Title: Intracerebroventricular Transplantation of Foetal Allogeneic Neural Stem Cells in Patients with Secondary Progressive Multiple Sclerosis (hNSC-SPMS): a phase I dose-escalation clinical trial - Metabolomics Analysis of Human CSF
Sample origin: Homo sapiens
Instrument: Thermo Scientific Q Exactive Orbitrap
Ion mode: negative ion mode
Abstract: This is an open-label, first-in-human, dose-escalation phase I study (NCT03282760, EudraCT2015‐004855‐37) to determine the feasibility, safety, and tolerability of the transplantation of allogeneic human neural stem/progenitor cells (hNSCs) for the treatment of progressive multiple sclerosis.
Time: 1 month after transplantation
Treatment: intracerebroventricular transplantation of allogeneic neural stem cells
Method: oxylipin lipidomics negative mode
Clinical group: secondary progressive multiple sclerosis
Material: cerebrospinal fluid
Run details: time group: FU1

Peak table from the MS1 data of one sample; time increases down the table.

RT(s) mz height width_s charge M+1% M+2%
227 445.296 5.7e4 3 1 32 -
227 315.181 3.5e4 3 - - -
227 301.166 1.4e5 2 1 13 -
227 393.228 3.7e4 2 - - -
227 369.153 2.9e4 2 - - -
228 343.213 7.8e4 2 1 17 -
228 431.219 3.6e4 2 - - -
228 341.233 2.6e4 5 - - -
229 222.679 7.7e4 3 - - -
229 223.375 7.1e4 2 - - -
229 439.153 3.0e4 23 - - -
229 127.038 2.1e4 8 - - -
229 285.134 1.4e5 3 1 14 -
229 222.684 4.1e4 3 - - -
229 211.061 3.6e4 2 - - -
229 431.265 3.2e4 2 - - -
229 353.122 2.1e4 2 - - -
229 411.239 1.9e4 2 - - -
230 358.014 6.5e4 2 - - -
230 411.001 3.8e4 2 - - -
230 761.355 3.1e4 3 - - -
230 449.327 2.3e4 2 - - -
230 315.137 3.3e4 2 - - -
231 243.196 9.0e4 3 1 24 -
231 425.054 6.6e4 2 1 32 53
231 365.034 5.3e4 2 - - -
231 431.033 2.3e5 2 1 35 20
231 168.019 2.0e5 2 1 9 -
231 195.014 1.9e5 2 - - -
231 209.067 1.8e5 3 - - -
231 483.998 1.4e5 3 1 26 15
231 150.988 1.2e5 3 - - -
231 137.026 8.2e4 3 - - -
231 387.988 6.4e4 3 - - -
231 285.567 5.6e4 1 - - -
231 449.043 5.2e4 2 - - -
231 211.046 4.9e4 2 - - -
231 323.184 4.4e4 3 - - -
231 239.444 4.3e4 3 - - -
231 378.951 3.8e4 2 - - -
231 277.033 3.0e4 3 - - -
231 383.950 2.9e4 2 - - -
231 433.012 2.9e4 11 1 37 -
231 168.998 2.5e4 2 - - -
231 380.949 2.4e4 2 - - -
231 386.952 2.2e4 1 - - -
231 196.014 2.1e4 2 - - -
231 333.138 2.6e5 2 1 18 10
231 224.032 9.2e4 1 - - -
231 275.037 7.6e4 3 - - -
231 384.950 6.3e4 2 - - -
231 384.990 5.2e4 3 - - -
231 382.949 4.4e4 2 - - -
231 238.673 4.1e4 3 - - -
231 329.092 4.0e4 2 - - -
231 381.950 3.6e4 3 - - -
231 353.041 3.5e4 2 - - -
231 289.059 3.4e4 2 - - -
231 495.300 3.3e4 2 - - -
231 495.264 3.2e4 2 - - -
231 624.050 2.4e4 2 - - -
231 319.033 1.9e4 1 - - -
232 361.063 3.2e5 3 1 20 14
232 243.018 3.5e4 3 - - -
232 316.057 2.6e5 3 - - -
232 317.054 1.8e5 2 - - -
232 351.035 7.5e4 3 1 19 41
232 267.124 4.0e4 2 - - -
232 318.054 3.0e4 2 - - -
232 405.089 2.1e4 3 - - -
232 501.052 4.9e4 6 1 38 43
232 311.223 3.0e4 23 - - -
233 287.186 1.2e5 2 1 18 -
233 273.171 4.3e4 3 - - -
233 387.286 1.2e5 2 1 20 -
233 197.154 3.9e4 5 - - -
233 313.165 2.5e4 3 - - -
233 573.365 2.3e4 3 - - -
234 241.144 9.9e4 5 - - -
234 386.291 3.8e4 2 - - -
234 411.001 3.4e4 3 - - -
234 393.105 2.9e4 3 - - -
234 357.014 3.1e5 3 1 26 17
234 431.184 2.3e5 2 1 22 -
234 211.061 6.9e4 2 - - -
234 311.063 5.6e4 3 - - -
234 421.157 2.5e4 2 - - -
235 302.005 2.9e5 2 - - -
235 427.032 2.2e5 2 1 28 52
235 303.002 2.0e5 2 - - -
235 368.993 1.1e5 2 - - -
235 437.061 1.1e5 2 1 32 81
235 228.966 9.1e4 2 - - -
235 481.088 6.6e4 2 - - -
235 343.053 3.5e4 5 - - -
235 225.149 3.1e4 11 - - -
235 271.013 2.9e4 3 - - -
235 347.011 2.8e4 4 - - -
235 304.002 2.5e4 2 - - -
235 253.181 2.3e4 8 - - -
235 150.008 1.4e5 3 - - -
235 375.059 1.0e5 3 - - -
235 235.007 5.0e4 2 - - -
235 249.149 4.3e4 2 - - -
235 444.996 2.4e4 2 - - -
235 445.994 2.2e4 1 - - -
235 355.035 2.1e4 2 - - -
235 213.025 2.1e4 4 - - -
236 224.032 1.2e5 5 - - -
236 447.064 2.0e5 6 1 33 23
236 150.988 1.6e5 3 - - -
236 435.082 8.7e4 3 1 38 24
236 479.108 8.5e4 2 1 39 -
236 283.155 5.9e4 2 - - -
236 211.046 5.0e4 3 - - -
236 429.048 3.9e4 3 - - -
236 249.978 3.3e4 9 - - -
236 419.189 3.3e4 2 - - -
236 417.072 2.3e4 5 - - -
236 284.992 2.0e4 5 - - -
236 431.033 3.2e5 3 1 32 22
236 282.995 1.2e5 4 - - -
236 302.022 1.0e5 2 - - -
236 229.144 7.3e4 3 - - -
236 335.003 7.0e4 2 - - -
236 337.000 3.7e4 2 - - -
236 303.020 2.9e4 2 - - -
236 283.994 2.8e4 3 - - -
237 527.021 2.2e5 2 1 39 30
237 436.970 7.2e4 2 1 36 28
237 562.997 3.6e4 3 - - -
237 564.995 2.6e4 2 - - -
237 311.186 2.2e4 2 - - -
237 509.010 1.9e4 2 - - -
237 271.192 1.1e5 3 1 17 -
237 266.103 9.1e4 2 - - -
237 358.993 3.7e4 5 - - -
238 269.212 1.6e5 28 - - -
238 391.270 4.4e4 8 - - -
238 222.683 4.1e4 4 - - -
238 238.676 2.1e4 6 - - -
238 433.281 2.0e4 2 - - -
239 291.016 1.5e5 2 - - -
239 233.028 1.1e5 2 - - -
239 421.030 7.7e4 3 1 30 23
239 320.190 5.4e4 3 - - -
239 323.222 3.7e4 4 - - -
239 307.190 5.2e4 4 - - -
239 462.143 3.6e4 2 - - -
239 285.207 2.3e5 3 1 20 -
240 284.974 3.4e4 3 - - -
240 238.672 2.0e4 3 - - -
241 345.068 1.1e5 2 - - -
241 447.312 8.1e4 2 1 27 -
241 501.052 3.7e4 3 - - -
241 141.091 3.2e4 3 - - -
241 300.025 3.3e5 2 1 8 -
241 301.023 2.5e5 2 - - -
241 687.318 9.3e4 4 1 49 -
241 282.994 9.0e4 3 - - -
241 139.006 5.6e4 47 - - -
241 367.014 5.2e4 2 - - -
241 353.049 4.5e4 3 - - -
241 415.003 3.0e4 3 - - -
241 127.037 2.4e4 24 - - -
241 142.050 2.2e4 4 - - -
242 239.023 1.2e5 2 - - -
242 138.026 1.2e5 2 - - -
242 257.212 5.2e4 3 - - -
242 333.139 4.9e4 5 - - -
242 403.110 4.7e4 4 - - -
242 433.012 4.7e4 2 - - -
242 281.016 4.6e4 2 - - -
242 457.969 4.6e4 2 - - -
242 343.053 4.2e4 2 - - -
242 277.144 3.9e4 4 - - -
242 493.069 3.1e4 3 - - -
242 427.032 3.0e4 3 - - -
242 452.970 2.6e4 2 - - -
242 222.124 1.9e4 8 - - -
242 316.058 2.7e5 2 - - -
242 133.068 1.6e5 2 - - -
242 317.054 1.5e5 3 1 21 -
242 416.002 1.3e5 2 1 20 -
242 240.064 1.1e5 4 - - -
242 680.076 1.1e5 2 - - -
242 681.076 9.2e4 2 1 60 -
242 159.008 8.6e4 3 - - -
242 264.984 4.5e4 2 - - -
242 456.968 4.2e4 3 - - -
242 341.074 4.1e4 2 - - -
242 455.969 3.9e4 2 - - -
242 164.082 3.9e4 36 - - -
242 314.491 3.8e4 3 - - -
242 151.078 3.6e4 3 - - -
242 269.151 3.6e4 2 - - -
242 454.968 3.2e4 2 - - -
242 403.048 3.0e4 3 - - -
242 335.117 3.0e4 7 - - -
242 267.197 2.8e4 4 - - -
242 179.074 2.6e4 1 - - -
242 190.098 2.3e4 2 - - -
242 157.122 1.9e4 2 - - -
242 187.941 1.9e4 19 - - -
242 381.054 1.6e5 3 1 35 26
242 558.017 1.5e5 3 1 48 24
242 451.023 9.5e4 2 - - -
242 413.003 7.4e4 3 1 32 -
242 458.968 4.7e4 2 - - -
242 287.222 3.1e4 3 - - -
242 455.985 3.1e4 3 - - -
242 482.990 2.1e4 3 - - -
243 313.655 3.0e5 2 1 29 15
243 312.499 2.3e5 2 - - -
243 297.580 1.7e5 2 1 21 -
243 296.512 1.3e5 2 - - -
243 312.506 8.2e4 5 - - -
243 435.296 7.7e4 2 - - -
243 313.497 6.9e4 2 - - -
243 458.001 6.1e4 3 1 33 -
243 296.519 3.9e4 3 - - -
243 297.509 2.9e4 2 - - -
243 153.058 2.0e4 3 - - -
243 434.991 2.0e4 3 - - -
243 313.663 7.0e4 3 - - -
243 239.445 2.6e4 5 - - -
243 238.673 2.5e4 2 - - -
243 222.680 4.4e4 3 - - -
243 584.139 2.1e4 20 - - -
244 183.102 2.0e4 20 - - -
244 185.042 2.0e4 20 - - -
244 117.018 1.9e4 20 - - -
244 495.049 2.1e5 2 1 42 26
244 485.020 3.5e4 2 - - -
244 451.041 3.3e4 2 - - -
244 551.148 3.0e4 20 - - -
244 293.180 6.7e4 2 - - -
244 498.093 3.7e4 20 - - -
244 393.105 2.8e4 4 - - -
244 541.037 2.5e4 2 - - -
245 385.081 3.1e4 3 - - -
245 389.255 2.3e4 3 - - -
245 212.129 2.1e4 4 - - -
245 215.165 1.7e5 3 1 12 -
245 283.153 2.8e4 3 - - -
246 277.181 7.0e4 2 - - -
246 315.181 4.5e4 3 - - -
246 371.244 3.9e4 4 - - -
246 209.012 5.9e4 2 - - -
246 325.238 2.9e4 3 - - -
247 301.023 3.1e5 4 - - -
247 425.053 1.3e5 4 1 31 46
247 569.171 7.7e4 2 1 26 -
247 302.023 3.8e4 4 - - -
247 365.035 1.9e4 5 - - -
247 374.045 1.6e5 3 - - -
247 419.051 1.3e5 2 1 32 16
247 747.376 9.6e4 3 1 50 13
247 375.042 9.0e4 3 1 19 -
247 315.022 8.7e4 3 - - -
247 247.170 6.0e4 2 - - -
247 367.014 4.9e4 4 - - -
247 307.189 2.8e4 3 - - -
247 222.684 2.6e4 5 - - -
247 431.033 2.7e5 3 1 35 23
247 285.207 1.4e5 3 1 18 -
247 329.073 5.6e4 2 - - -
248 391.286 7.3e4 2 1 34 -
248 525.041 5.7e4 2 1 43 24
248 249.978 3.2e4 19 - - -
248 434.991 2.7e4 2 - - -
248 229.180 3.9e4 4 - - -
248 431.317 3.7e4 3 - - -
248 477.323 2.0e4 2 - - -
249 393.151 7.1e4 2 - - -
249 303.989 4.0e4 20 - - -
249 315.135 3.5e4 2 - - -
249 300.218 3.5e4 4 - - -
249 387.134 3.4e4 2 - - -
249 317.106 2.9e4 4 - - -
249 405.107 2.5e4 2 - - -
249 127.039 2.4e4 20 - - -
249 475.307 1.1e5 2 1 30 -
249 277.145 8.0e4 2 1 13 -
249 497.289 6.8e4 2 1 28 -
249 311.063 4.5e4 5 - - -
249 227.129 4.3e4 3 - - -
249 571.112 2.7e4 8 - - -
249 465.277 2.2e4 2 - - -
250 575.070 2.0e4 9 - - -
250 383.223 1.9e4 2 - - -
250 387.239 6.3e4 2 1 21 -
250 380.996 3.0e4 2 - - -
251 503.031 3.2e5 2 1 37 55
251 513.059 3.0e5 2 1 34 20
251 304.964 1.9e5 2 - - -
251 423.009 1.9e5 2 1 29 19
251 232.924 8.9e4 2 - - -
251 557.086 8.8e4 2 1 34 26
251 627.037 8.6e4 2 1 48 31
251 495.049 7.8e4 2 1 36 21
251 512.979 5.2e4 2 1 37 -
251 350.970 4.9e4 2 - - -
251 434.962 4.3e4 2 - - -
251 284.974 4.2e4 2 - - -
251 507.028 4.1e4 2 1 28 -
251 347.011 4.0e4 2 - - -
251 305.963 3.9e4 2 - - -
251 274.972 3.3e4 2 - - -
251 530.050 2.7e4 2 - - -
251 158.892 2.7e4 20 - - -
251 581.048 2.5e4 2 - - -
251 551.086 2.5e4 2 - - -
251 467.054 1.9e4 2 - - -
252 307.159 2.2e5 2 1 16 12
252 202.939 2.1e4 19 - - -
252 385.307 1.9e4 3 - - -
252 271.228 1.0e5 9 1 22 -
252 795.376 2.7e4 4 1 62 -
253 333.137 1.3e5 6 1 19 -
253 292.995 3.1e4 2 - - -
253 391.271 2.0e4 2 - - -
253 425.053 2.2e5 3 1 28 44
253 302.023 4.1e4 3 - - -
253 479.108 3.4e4 3 1 46 -
254 226.987 8.7e4 2 - - -
254 223.375 8.4e4 5 1 16 -
254 435.082 8.3e4 3 - - -
254 367.014 5.2e4 2 - - -
254 227.004 3.1e4 3 - - -
254 269.034 2.4e4 3 - - -
254 222.680 1.0e5 2 - - -
254 291.016 8.9e4 2 - - -
254 283.086 8.6e4 3 - - -
254 349.055 8.5e4 2 1 16 40
254 240.064 6.3e4 8 - - -
254 233.028 4.6e4 2 - - -
254 439.054 3.2e4 1 - - -
255 383.242 1.8e5 3 1 19 -
255 373.213 2.8e4 2 - - -
255 451.229 2.5e4 2 - - -
255 351.231 2.1e4 2 - - -
255 319.123 2.0e4 7 - - -
255 365.141 6.9e4 8 1 22 -
255 323.107 2.6e4 3 - - -
255 559.385 6.3e4 4 1 38 -
255 243.197 4.3e4 3 - - -
256 284.974 6.2e4 4 - - -
256 222.684 4.6e4 2 - - -
256 429.249 4.2e4 2 - - -
256 445.085 2.8e5 4 1 38 24
256 499.072 1.8e5 2 1 36 52
256 509.100 1.5e5 2 1 38 22
256 463.096 1.3e5 2 1 36 23
256 313.239 6.2e4 4 1 25 -
256 243.036 4.9e4 7 - - -
256 553.127 4.4e4 2 1 58 -
256 168.019 2.0e4 4 - - -
257 393.105 2.8e4 5 - - -
257 375.024 1.5e5 5 1 22 16
257 357.014 1.4e5 6 1 25 18
257 441.033 3.0e4 2 - - -
257 527.021 2.6e5 2 1 41 27
257 297.244 2.6e5 2 1 19 -
257 436.970 7.1e4 2 1 40 25
257 573.026 6.7e4 2 1 43 -
257 409.022 6.4e4 3 1 32 53
257 377.038 3.9e4 2 - - -
257 562.997 3.4e4 2 1 52 58
257 595.008 2.7e4 2 1 51 -
257 365.231 1.9e4 3 - - -
258 167.019 2.1e5 4 - - -
258 311.223 5.4e4 3 - - -
258 195.014 2.4e4 3 - - -
258 171.138 2.3e4 3 - - -
258 485.020 4.7e4 2 1 36 -
258 299.223 4.1e4 4 - - -
258 415.234 2.5e4 3 - - -
258 499.020 2.3e4 2 - - -
259 282.995 8.4e4 5 - - -
259 307.047 5.3e4 3 - - -
259 365.035 2.8e4 4 - - -
259 283.994 2.0e4 5 - - -
259 479.017 2.5e4 2 - - -
259 295.228 3.4e4 5 - - -
260 277.184 3.9e4 4 - - -
260 373.063 3.1e4 4 - - -
260 472.339 2.3e4 3 - - -
260 216.853 2.0e4 4 - - -
260 415.318 7.2e4 2 1 21 -
260 381.054 6.8e4 3 1 35 27
260 242.038 6.5e4 3 - - -
260 403.110 5.7e4 2 - - -
260 519.103 5.0e4 1 - - -
260 525.041 3.8e4 2 1 38 24
260 292.995 3.7e4 3 - - -
260 363.077 2.9e4 3 - - -
260 302.023 2.6e4 4 - - -
260 479.108 2.2e4 4 - - -
260 107.024 1.9e4 9 - - -
